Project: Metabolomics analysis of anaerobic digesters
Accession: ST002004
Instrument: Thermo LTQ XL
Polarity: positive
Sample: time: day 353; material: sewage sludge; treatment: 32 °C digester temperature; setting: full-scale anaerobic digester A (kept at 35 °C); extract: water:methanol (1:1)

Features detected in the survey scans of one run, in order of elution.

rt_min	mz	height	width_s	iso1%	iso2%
6.41	325.072	7.9e3	23	-	-
6.41	455.172	7.6e3	8	-	-
6.43	118.086	4.1e4	53	-	-
6.43	287.154	9.2e3	15	-	-
6.47	430.264	1.7e4	34	-	-
6.47	523.600	1.4e4	4	-	-
6.47	164.106	1.2e4	12	-	-
6.47	225.054	7.5e3	11	-	-
6.49	286.150	7.4e4	17	-	-
6.49	522.595	1.7e4	12	-	-
6.50	113.054	1.9e4	8	-	-
6.50	494.565	7.9e3	8	-	-
6.50	146.094	7.6e3	11	-	-
6.50	195.122	7.2e3	6	-	-
6.52	379.147	1.4e4	17	-	-
6.52	550.627	1.1e4	10	-	-
6.53	318.300	6.2e4	14	-	-
6.53	455.349	3.4e4	6	-	-
6.53	469.204	1.3e4	15	-	-
6.55	495.194	1.7e4	23	-	-
6.56	254.175	4.2e4	18	23	-
6.56	475.309	2.9e4	9	-	-
6.56	104.992	2.3e4	13	-	-
6.56	164.113	9.5e3	8	-	-
6.58	308.058	8.7e3	5	-	-
6.58	81.044	8.0e3	12	-	-
6.59	114.091	2.2e4	9	-	-
6.59	471.182	1.9e4	23	-	-
6.59	83.060	9.2e3	14	-	-
6.61	448.274	1.5e4	24	-	-
6.61	454.336	7.3e3	5	-	-
6.62	60.044	2.7e5	16	-	-
6.62	498.400	1.3e4	18	-	-
6.64	511.395	1.5e5	16	25	5
6.64	290.085	1.8e4	15	-	-
6.64	113.071	8.0e3	5	-	-
6.65	459.351	1.2e4	33	-	-
6.65	553.209	8.8e3	6	-	-
6.67	268.104	2.1e5	29	10	-
6.67	326.378	1.5e5	7	22	-
